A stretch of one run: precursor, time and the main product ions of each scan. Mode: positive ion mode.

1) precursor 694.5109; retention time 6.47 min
579.5316:100 589.4816:19 407.3116:9 677.5255:5 397.2916:4 381.3030:3 309.2747:3 677.5732:2 685.9866:2 677.4814:2 309.2647:2 423.3229:2 309.2943:2 659.5270:1 407.2407:1 327.2851:1

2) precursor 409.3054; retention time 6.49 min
409.3090:100 392.2919:27 149.0218:19 150.0268:13 247.2091:12 353.2544:7 293.1880:7 167.0262:5 168.0374:3 167.0376:3 296.2117:2

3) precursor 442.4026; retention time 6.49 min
442.4060:100 425.4159:82 341.3150:44 165.0962:36 407.3735:21 123.1139:21 81.0699:12 189.1610:7 109.1027:6 121.0982:4 149.1354:3

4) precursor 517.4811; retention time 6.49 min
430.3798:100 500.3654:11 164.0818:10 165.0879:8 517.4803:2 88.1185:1

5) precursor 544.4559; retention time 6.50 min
544.4509:100 327.2514:47 509.4416:24 299.2175:16 355.2857:16 439.3786:13 467.4006:12 383.3126:10 369.2978:8 411.3482:8 411.3333:5 383.3252:4 314.2734:4 509.3176:3 155.1469:2 95.0879:2 467.4261:2 211.2004:1 439.3558:1 71.0887:1

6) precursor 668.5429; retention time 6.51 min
668.5397:100 563.4708:27 355.2826:23 591.5060:23 651.5156:23 395.2763:17 381.2985:15 423.3026:13 395.2862:12 395.2676:11 279.2295:10 591.4794:8 383.3182:8 397.3010:5 633.2860:3 633.5301:3 147.1176:3 479.3854:2 409.3358:2 383.3020:2 261.2274:1 81.0769:1 251.1984:1 233.1925:1 215.1766:1 184.0681:1 163.1546:1

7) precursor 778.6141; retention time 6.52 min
761.5881:100 778.6138:89 589.4860:41 505.3499:41 467.3696:32 277.2157:15 465.3588:12 617.5035:8 479.3294:8 591.4985:5 579.5215:5 609.5253:5 637.5365:4 760.6113:3 279.2351:3 461.3240:3 505.4015:3 309.2892:3 179.1412:2 593.5473:2 353.2739:2 491.3701:2 109.1000:2 493.3913:2 479.3712:2 743.6118:2 351.2406:2 606.5305:2 593.5314:1 507.3860:1 241.1837:1 507.3631:1 760.5746:1 155.1051:1

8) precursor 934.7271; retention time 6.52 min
934.7258:100 881.6762:23 899.6859:23 605.4764:15 643.4516:14 865.6950:13 589.4852:10 587.4600:5 799.6023:5 775.5603:5 277.2161:4 293.2130:4 775.5837:4 625.4431:4 917.6909:4 603.4553:3 781.5880:3 661.4567:3 519.3370:3 916.7151:3 275.2031:2 767.5696:2 657.5690:2 573.4894:2 617.4432:2 507.4035:2 607.4966:2 883.6909:2 863.6862:2 525.3622:2 505.3696:2 615.4808:2 453.3477:1 591.4928:1 505.3409:1 761.6045:1

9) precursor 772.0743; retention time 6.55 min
184.0725:100 760.5866:37 761.5826:20 185.0772:12 772.0732:8 723.4901:7 761.6115:6 599.5118:5 124.9995:4 552.5126:3 599.4811:3 724.4963:3 736.5727:2

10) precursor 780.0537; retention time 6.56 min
762.5939:100 506.3555:51 780.0626:37 590.4777:34 277.2162:16 478.3265:15 468.3737:15 505.3550:14 467.3733:13 494.3895:8 763.5911:8 761.5975:7 466.3589:5 589.4730:5 577.4993:5 278.2176:4 720.5117:3 505.3325:3 589.4915:3 720.5555:3 480.3344:3 744.5751:3 351.2488:2 184.0733:2 618.5438:2 592.5078:2 508.3884:2 480.3520:2 479.3295:2 596.5014:2 151.1104:1 241.2058:1

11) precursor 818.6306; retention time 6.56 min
760.5814:100 184.0729:16 633.5724:2

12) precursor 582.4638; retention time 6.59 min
582.4720:100 547.4612:53 407.3152:38 477.3941:32 565.4634:18 285.2056:17 286.2459:9 409.3268:6 285.2415:6 336.2643:6 337.2660:5 546.4625:4 287.2473:4 263.2332:4 283.1933:3 338.2782:3 449.3622:3 335.2538:3 313.2707:3 339.2856:3 262.2241:2 340.2955:2 283.2299:2 311.2164:2 123.1183:2 284.2314:2 261.2227:1 312.2608:1 435.3454:1 244.2166:1 353.3048:1 564.5294:1 341.3024:1 505.4178:1 309.2401:1 381.3049:1

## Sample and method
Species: Homo sapiens
Material: white adipose tissue
Method: positive ion mode
Treatment: vehicle control (untreated)
Study: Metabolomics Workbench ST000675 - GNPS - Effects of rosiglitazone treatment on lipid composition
